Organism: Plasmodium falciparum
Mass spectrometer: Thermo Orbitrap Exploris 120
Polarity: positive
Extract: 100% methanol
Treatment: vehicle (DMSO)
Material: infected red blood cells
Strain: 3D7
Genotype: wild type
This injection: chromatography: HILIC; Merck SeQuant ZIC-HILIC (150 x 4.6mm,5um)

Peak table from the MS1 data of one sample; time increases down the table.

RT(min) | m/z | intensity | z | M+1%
18.01 | 698.340 | 3.9e5 | - | -
18.02 | 215.175 | 2.1e6 | - | -
18.02 | 203.081 | 1.1e6 | - | -
18.02 | 476.330 | 1.1e6 | - | -
18.02 | 726.576 | 1.0e6 | - | -
18.02 | 658.717 | 9.9e5 | - | -
18.02 | 340.273 | 9.4e5 | - | -
18.02 | 649.911 | 7.2e5 | - | -
18.02 | 675.871 | 5.6e5 | - | -
18.02 | 843.349 | 4.8e5 | - | -
18.02 | 451.328 | 4.1e5 | - | -
18.02 | 356.273 | 3.5e5 | - | -
18.04 | 667.221 | 1.5e6 | - | -
18.04 | 697.522 | 1.5e6 | 1 | 44
18.04 | 640.314 | 1.1e6 | - | -
18.04 | 632.000 | 8.5e5 | - | -
18.04 | 566.929 | 8.0e5 | - | -
18.04 | 623.394 | 7.6e5 | - | -
18.04 | 618.994 | 6.5e5 | - | -
18.04 | 597.433 | 6.2e5 | - | -
18.04 | 788.673 | 4.0e5 | - | -
18.04 | 787.605 | 3.7e5 | - | -
18.05 | 636.402 | 1.0e6 | - | -
18.05 | 710.114 | 1.0e6 | - | -
18.05 | 77.394 | 1.0e6 | - | -
18.05 | 198.149 | 9.3e5 | - | -
18.05 | 671.723 | 6.1e5 | - | -
18.05 | 758.223 | 4.8e5 | - | -
18.05 | 656.505 | 4.7e5 | - | -
18.07 | 649.810 | 1.9e6 | - | -
18.07 | 658.516 | 1.5e6 | - | -
18.07 | 400.245 | 1.3e6 | 1 | 43
18.07 | 685.765 | 1.2e6 | - | -
18.07 | 667.522 | 1.1e6 | - | -
18.07 | 649.610 | 9.1e5 | - | -
18.07 | 788.543 | 9.1e5 | - | -
18.07 | 695.550 | 8.3e5 | - | -
18.07 | 680.465 | 8.2e5 | - | -
18.07 | 636.303 | 5.4e5 | - | -
18.07 | 632.583 | 5.3e5 | - | -
18.07 | 640.705 | 5.2e5 | - | -
18.07 | 453.269 | 4.5e5 | - | -
18.07 | 169.879 | 3.7e5 | - | -
18.07 | 213.178 | 3.7e5 | - | -
18.08 | 656.415 | 1.6e6 | - | -
18.08 | 640.905 | 1.6e6 | - | -
18.08 | 632.401 | 1.4e6 | - | -
18.08 | 654.014 | 1.2e6 | - | -
18.08 | 423.183 | 1.1e6 | - | -
18.08 | 675.925 | 1.1e6 | - | -
18.08 | 698.140 | 9.2e5 | - | -
18.08 | 644.226 | 8.2e5 | - | -
18.08 | 650.011 | 8.0e5 | - | -
18.08 | 632.308 | 6.5e5 | - | -
18.08 | 661.497 | 6.4e5 | - | -
18.08 | 640.223 | 5.7e5 | - | -
18.08 | 653.913 | 4.7e5 | - | -
18.08 | 716.522 | 4.0e5 | - | -
18.10 | 435.333 | 1.7e6 | - | -
18.10 | 636.503 | 1.5e6 | - | -
18.10 | 645.308 | 1.2e6 | - | -
18.10 | 623.195 | 1.2e6 | - | -
18.10 | 441.344 | 1.2e6 | - | -
18.10 | 645.408 | 9.8e5 | - | -
18.10 | 672.243 | 9.6e5 | - | -
18.10 | 636.220 | 9.3e5 | - | -
18.10 | 676.227 | 8.9e5 | - | -
18.10 | 812.544 | 8.2e5 | - | -
18.10 | 679.430 | 7.0e5 | - | -
18.10 | 435.323 | 7.0e5 | - | -
18.10 | 773.818 | 6.5e5 | - | -
18.10 | 640.407 | 6.3e5 | - | -
18.10 | 671.090 | 6.1e5 | - | -
18.10 | 708.446 | 4.7e5 | - | -
18.10 | 412.305 | 4.6e5 | - | -
18.10 | 454.380 | 4.5e5 | - | -
18.10 | 77.505 | 3.9e5 | - | -
18.12 | 790.560 | 2.1e6 | - | -
18.12 | 202.217 | 1.4e6 | - | -
18.12 | 667.421 | 1.4e6 | - | -
18.12 | 663.120 | 1.4e6 | - | -
18.12 | 658.616 | 8.9e5 | - | -
18.12 | 652.503 | 8.8e5 | - | -
18.12 | 632.201 | 8.7e5 | - | -
18.12 | 663.019 | 8.4e5 | - | -
18.12 | 640.497 | 5.9e5 | - | -
18.13 | 906.683 | 1.4e6 | - | -
18.13 | 651.413 | 1.2e6 | - | -
18.13 | 695.507 | 9.8e5 | - | -
18.13 | 660.417 | 9.6e5 | - | -
18.13 | 566.428 | 9.3e5 | - | -
18.13 | 410.327 | 7.6e5 | - | -
18.13 | 113.337 | 7.4e5 | - | -
18.13 | 169.879 | 5.0e5 | - | -
18.13 | 436.330 | 4.7e5 | - | -
18.15 | 645.107 | 1.2e6 | - | -
18.15 | 641.107 | 7.4e5 | - | -
18.15 | 705.334 | 7.3e5 | - | -
18.15 | 292.227 | 4.9e5 | - | -
18.16 | 628.307 | 1.8e6 | - | -
18.16 | 680.476 | 1.8e6 | - | -
18.16 | 719.543 | 1.4e6 | - | -
18.16 | 227.168 | 1.4e6 | - | -
18.16 | 77.394 | 1.3e6 | - | -
18.16 | 469.338 | 1.3e6 | - | -
18.16 | 636.603 | 9.3e5 | - | -
18.16 | 654.415 | 9.1e5 | - | -
18.16 | 680.728 | 8.9e5 | - | -
18.16 | 745.556 | 5.7e5 | - | -
18.18 | 747.573 | 1.5e6 | - | -
18.18 | 641.006 | 1.2e6 | - | -
18.18 | 658.818 | 1.0e6 | - | -
18.18 | 768.554 | 6.9e5 | - | -
18.18 | 496.380 | 6.5e5 | - | -
18.18 | 498.321 | 5.1e5 | - | -
18.18 | 473.380 | 4.8e5 | - | -
18.19 | 636.313 | 1.8e6 | - | -
18.19 | 628.437 | 1.7e6 | 1 | 32
18.19 | 662.919 | 1.5e6 | - | -
18.19 | 660.326 | 1.3e6 | - | -
18.19 | 680.013 | 1.0e6 | - | -
18.19 | 675.760 | 7.9e5 | - | -
18.19 | 664.419 | 7.3e5 | - | -
18.19 | 684.730 | 6.6e5 | - | -
18.19 | 249.206 | 6.3e5 | - | -
18.19 | 543.432 | 4.5e5 | - | -
18.19 | 238.144 | 4.1e5 | - | -
18.21 | 679.561 | 1.8e6 | 1 | 50
18.21 | 667.322 | 1.4e6 | - | -
18.21 | 690.546 | 1.4e6 | - | -
18.21 | 654.315 | 9.5e5 | - | -
18.21 | 654.114 | 8.8e5 | - | -
18.21 | 670.868 | 8.7e5 | - | -
18.21 | 689.535 | 8.1e5 | - | -
18.21 | 690.434 | 7.8e5 | - | -
18.21 | 113.337 | 7.0e5 | - | -
18.21 | 227.185 | 7.0e5 | - | -
18.21 | 229.179 | 6.6e5 | - | -
18.21 | 684.341 | 5.6e5 | - | -
18.21 | 137.346 | 3.2e5 | - | -
18.22 | 671.826 | 1.5e6 | - | -
18.22 | 680.553 | 1.5e6 | - | -
18.22 | 683.525 | 1.4e6 | - | -
18.22 | 676.127 | 1.2e6 | - | -
18.22 | 671.924 | 1.1e6 | - | -
18.22 | 671.524 | 9.4e5 | - | -
18.22 | 667.120 | 7.9e5 | - | -
18.22 | 552.448 | 4.1e5 | - | -
18.22 | 692.345 | 4.0e5 | - | -
18.22 | 238.099 | 3.4e5 | - | -
18.22 | 279.159 | 2.4e5 | - | -
18.24 | 75.725 | 2.3e6 | - | -
18.24 | 453.376 | 2.2e6 | - | -
18.24 | 658.616 | 1.3e6 | - | -
18.24 | 744.554 | 1.2e6 | - | -
18.24 | 454.848 | 1.1e6 | - | -
18.24 | 685.654 | 9.4e5 | - | -
18.24 | 628.400 | 9.2e5 | - | -
18.24 | 671.623 | 8.5e5 | - | -
18.24 | 662.718 | 6.5e5 | - | -
18.24 | 467.360 | 5.2e5 | - | -
18.24 | 216.179 | 4.5e5 | - | -
18.24 | 386.265 | 3.4e5 | - | -
18.24 | 187.144 | 3.1e5 | - | -
18.25 | 218.154 | 1.3e6 | - | -
18.25 | 627.598 | 1.1e6 | - | -
18.25 | 676.227 | 1.0e6 | - | -
18.25 | 644.316 | 9.7e5 | - | -
18.25 | 640.134 | 6.1e5 | - | -
18.25 | 169.879 | 4.9e5 | - | -
18.27 | 454.325 | 1.4e6 | - | -
18.27 | 680.430 | 1.3e6 | - | -
18.27 | 227.168 | 1.2e6 | - | -
18.27 | 685.032 | 1.1e6 | - | -
18.27 | 453.394 | 1.1e6 | - | -
18.27 | 749.247 | 9.7e5 | - | -
18.27 | 680.984 | 6.2e5 | - | -
18.27 | 689.334 | 5.8e5 | - | -
18.27 | 453.237 | 4.8e5 | - | -
18.27 | 453.418 | 4.5e5 | - | -
18.27 | 80.508 | 2.7e5 | - | -
18.28 | 676.429 | 1.1e6 | - | -
18.28 | 542.428 | 1.0e6 | - | -
18.28 | 680.629 | 9.2e5 | - | -
18.28 | 685.132 | 8.1e5 | - | -
18.28 | 679.583 | 6.3e5 | - | -
18.28 | 748.578 | 5.4e5 | - | -
18.28 | 739.464 | 5.3e5 | - | -
18.30 | 227.169 | 9.4e5 | - | -
18.30 | 453.427 | 4.7e5 | - | -
18.30 | 113.071 | 4.5e5 | - | -
18.30 | 485.389 | 4.0e5 | - | -
18.30 | 227.159 | 2.9e5 | - | -
18.31 | 227.677 | 2.3e6 | - | -
18.31 | 710.554 | 1.6e6 | 1 | 55
18.31 | 644.499 | 8.9e5 | - | -
18.31 | 717.467 | 8.2e5 | - | -
18.31 | 328.842 | 8.0e5 | - | -
18.31 | 768.596 | 7.7e5 | 1 | 50
18.31 | 684.932 | 6.8e5 | - | -
